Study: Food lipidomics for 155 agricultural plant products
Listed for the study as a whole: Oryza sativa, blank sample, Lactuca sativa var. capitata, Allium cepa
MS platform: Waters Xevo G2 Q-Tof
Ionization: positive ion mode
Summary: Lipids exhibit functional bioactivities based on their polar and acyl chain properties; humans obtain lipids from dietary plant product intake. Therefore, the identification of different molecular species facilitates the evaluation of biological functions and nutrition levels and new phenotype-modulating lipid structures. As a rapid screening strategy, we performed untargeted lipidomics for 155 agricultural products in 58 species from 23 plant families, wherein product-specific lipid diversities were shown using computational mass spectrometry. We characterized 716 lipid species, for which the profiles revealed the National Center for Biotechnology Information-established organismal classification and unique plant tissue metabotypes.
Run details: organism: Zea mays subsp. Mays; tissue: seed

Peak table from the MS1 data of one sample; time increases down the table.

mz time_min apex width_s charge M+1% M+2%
279.157 0.17 2.4e3 2 - - -
365.105 0.22 3.9e4 7 1 16 -
203.053 0.24 6.8e3 7 - - -
205.068 0.24 5.1e3 9 - - -
265.154 0.24 4.7e3 6 - - -
383.080 0.24 3.2e3 4 - - -
343.124 0.24 2.5e3 8 - - -
479.157 0.26 7.2e4 5 - - -
360.149 0.26 1.9e4 6 - - -
104.108 0.26 1.3e4 6 - - -
116.072 0.26 1.0e4 6 - - -
325.112 0.26 9.7e3 6 - - -
127.040 0.26 6.7e3 6 - - -
145.050 0.26 5.8e3 7 - - -
493.281 0.26 5.3e3 6 - - -
151.098 0.26 4.1e3 6 - - -
163.061 0.26 3.2e3 4 - - -
517.205 0.26 2.7e3 7 - - -
134.118 0.26 2.7e3 6 - - -
463.182 0.29 3.7e4 5 1 26 -
136.062 0.29 5.1e3 7 - - -
130.159 0.29 5.1e3 7 - - -
433.174 0.29 4.3e3 7 - - -
166.088 0.29 4.1e3 7 - - -
903.219 0.29 3.5e3 5 - - -
441.201 0.33 8.6e4 8 1 26 5
411.191 0.33 1.0e4 7 1 25 -
268.104 0.33 6.3e3 5 - - -
512.204 0.33 3.6e3 7 - - -
495.173 0.33 2.5e3 8 - - -
880.287 0.35 2.3e4 8 1 48 -
885.242 0.35 7.0e3 8 1 33 -
295.227 0.41 4.2e3 7 - - -
353.228 0.42 4.2e3 7 1 28 -
213.149 0.42 5.0e3 8 1 16 -
195.138 0.43 6.4e3 8 - - -
348.274 0.43 6.1e3 6 - - -
211.131 0.44 2.3e3 3 - - -
228.196 0.45 7.4e3 7 - - -
205.143 0.45 2.4e3 5 - - -
269.202 0.61 1.1e4 6 1 24 -
268.194 0.62 2.6e3 6 - - -
227.127 0.63 2.5e3 4 - - -
267.186 0.64 3.7e3 4 - - -
227.129 0.70 3.4e3 92 - - -
295.227 0.74 1.3e4 9 1 19 -
277.217 0.74 5.6e3 9 1 25 -
330.264 0.75 7.0e3 9 - - -
296.229 0.80 2.7e3 4 - - -
171.103 0.80 2.3e3 10 - - -
335.219 0.81 3.2e3 9 - - -
183.103 0.90 2.3e3 48 1 13 -
297.242 0.94 3.6e3 10 1 20 -
654.457 0.97 5.8e3 7 1 42 -
490.389 0.98 2.3e3 7 - - -
155.108 0.99 2.5e3 10 - - -
279.159 0.99 3.1e3 11 - - -
659.414 0.99 2.3e3 8 - - -
295.223 1.04 4.6e3 2 1 19 -
335.220 1.04 3.9e3 7 - - -
330.264 1.05 4.7e3 7 - - -
313.237 1.07 3.7e3 7 - - -
295.227 1.08 4.5e3 7 - - -
353.270 1.19 2.2e3 7 - - -
355.285 1.20 2.6e3 3 - - -
316.285 1.21 1.1e4 7 1 20 3
277.216 1.22 2.9e3 6 - - -
211.134 1.23 2.4e3 44 - - -
317.285 1.23 2.7e3 7 - - -
183.102 1.25 2.6e3 20 - - -
298.274 1.29 6.6e3 6 - - -
279.160 1.30 1.2e4 8 - - -
149.024 1.30 6.3e3 8 - - -
205.087 1.30 4.6e3 8 1 11 -
518.325 1.37 2.9e3 5 1 30 -
169.087 1.38 3.1e3 146 1 7 -
149.932 1.40 2.2e3 44 - - -
205.087 1.45 2.2e3 15 - - -
318.300 1.49 2.8e4 6 1 23 2
319.224 1.50 3.1e3 5 - - -
279.232 1.51 2.6e4 6 1 18 -
295.228 1.51 6.4e3 6 - - -
696.417 1.57 6.6e3 5 1 31 -
300.290 1.57 3.6e3 6 - - -
522.346 1.58 6.6e3 4 1 17 -
701.372 1.58 5.0e3 5 1 36 13
298.273 1.58 4.3e3 2 - - -
316.282 1.59 2.5e3 6 - - -
328.284 1.60 3.2e3 5 1 28 -
342.300 1.62 4.0e3 5 - - -
520.339 1.67 2.0e5 5 1 31 6
542.323 1.67 4.4e3 6 1 25 -
302.305 1.69 1.4e4 5 1 16 -
478.293 1.74 1.5e4 4 1 24 4
279.231 1.78 2.4e3 6 - - -
297.243 1.78 3.5e3 10 1 16 -
534.367 1.83 5.9e3 4 1 29 -
539.320 1.84 3.5e3 5 1 30 -
504.323 1.85 4.3e4 4 1 37 8
487.296 1.85 5.6e3 2 - - -
518.324 1.87 5.6e3 5 1 28 26
496.339 1.89 2.0e5 4 1 28 5
344.315 1.91 9.0e3 5 - - -
330.299 1.92 6.6e3 4 - - -
454.292 1.95 1.6e4 5 - - -
544.340 2.00 2.2e3 9 - - -
522.355 2.01 1.1e5 4 1 31 5
544.334 2.01 3.0e3 5 - - -
346.330 2.01 2.7e3 4 - - -
480.309 2.08 6.6e3 4 1 24 -
183.102 2.12 2.2e3 69 - - -
336.325 2.13 5.1e3 4 - - -
228.197 2.13 2.2e3 6 - - -
255.232 2.15 3.4e3 4 1 20 -
566.381 2.17 5.3e5 4 1 31 7
536.379 2.17 3.6e3 3 1 35 -
1131.753 2.17 3.1e3 3 - - -
588.363 2.17 1.0e4 4 1 29 -
604.340 2.17 2.9e3 4 - - -
179.071 2.19 2.2e3 4 - - -
352.321 2.20 3.4e3 8 - - -
279.161 2.30 3.4e3 16 - - -
372.310 2.33 2.7e4 4 1 30 3
377.266 2.33 2.6e4 4 1 18 2
355.284 2.33 2.1e4 6 1 25 -
263.236 2.33 8.2e3 5 1 18 -
337.274 2.33 5.9e3 7 - - -
393.238 2.33 5.4e3 5 1 23 -
524.370 2.40 1.5e4 3 1 28 4
256.264 2.42 8.2e3 3 1 17 -
354.336 2.50 2.4e3 7 1 26 -
354.339 2.51 2.6e3 3 1 24 -
600.416 2.53 3.5e3 7 - - -
283.281 2.54 3.0e3 4 - - -
353.267 2.56 1.9e4 4 1 22 -
331.284 2.56 1.5e4 4 1 21 -
683.539 2.56 5.9e3 4 - - -
348.310 2.56 5.4e3 4 1 19 -
313.273 2.56 3.9e3 4 - - -
369.239 2.56 2.4e3 4 - - -
601.422 2.60 2.8e3 2 - - -
282.278 2.64 2.1e4 4 - - -
379.281 2.67 1.9e4 3 1 23 -
357.301 2.67 1.6e4 4 1 27 -
374.324 2.67 9.4e3 4 1 32 -
339.289 2.67 3.9e3 3 1 17 -
395.256 2.67 2.6e3 5 1 33 -
282.221 2.72 1.1e4 3 1 24 -
814.562 2.75 1.2e4 4 1 52 12
601.427 2.76 1.1e4 4 1 43 9
601.423 2.77 1.2e4 4 1 40 9
228.195 2.77 8.5e3 3 1 16 -
600.418 2.77 6.1e3 4 - - -
170.128 2.84 2.4e3 84 - - -
790.562 2.84 2.3e3 3 1 33 -
149.931 2.90 2.4e3 42 - - -
228.195 2.92 7.1e3 3 - - -
244.190 2.92 2.5e3 3 - - -
284.295 2.93 8.7e3 3 1 16 -
790.562 2.94 9.2e3 4 1 44 -
227.128 2.95 3.3e3 21 - - -
816.577 2.98 1.2e4 4 1 50 11
828.586 2.99 9.6e3 3 1 45 -
833.537 3.00 5.1e3 4 1 53 13
310.310 3.01 2.3e4 4 1 24 -
376.341 3.04 3.3e3 2 - - -
381.297 3.04 9.0e3 3 1 25 -
359.316 3.05 6.7e3 3 1 25 -
578.442 3.07 5.4e3 3 1 32 11
583.398 3.08 7.0e3 4 1 38 -
310.311 3.09 7.6e3 3 - - -
311.308 3.09 2.5e3 4 - - -
601.423 3.09 2.2e3 7 - - -
425.304 3.10 3.5e3 4 - - -
585.429 3.14 4.5e4 5 1 41 8
584.423 3.14 2.0e4 5 - - -
336.325 3.14 2.4e3 4 - - -
798.570 3.16 1.5e4 7 1 41 -
796.550 3.16 4.1e3 7 1 49 -
391.284 3.20 1.4e5 8 1 28 4
279.159 3.20 8.9e3 11 - - -
413.266 3.20 6.9e3 7 1 24 -
429.239 3.20 3.5e3 5 1 20 -
167.034 3.20 3.2e3 8 - - -
423.327 3.20 2.8e3 3 - - -
149.024 3.22 9.4e3 9 1 10 -
449.337 3.22 2.8e3 10 1 35 -
261.148 3.22 2.4e3 10 - - -
830.598 3.23 4.2e3 4 1 38 -
835.553 3.23 3.5e3 4 - - -
371.315 3.25 9.8e3 8 1 22 -
592.458 3.26 1.9e4 4 1 41 -
597.413 3.26 9.1e3 4 1 40 -
395.366 3.26 6.8e3 5 1 30 -
1171.838 3.26 3.0e3 4 - - -
774.564 3.31 1.1e4 6 1 43 27
580.456 3.33 1.3e4 7 - - -
772.552 3.33 3.6e3 5 - - -
581.461 3.35 1.1e4 5 1 15 -
585.416 3.35 1.0e4 6 1 26 -
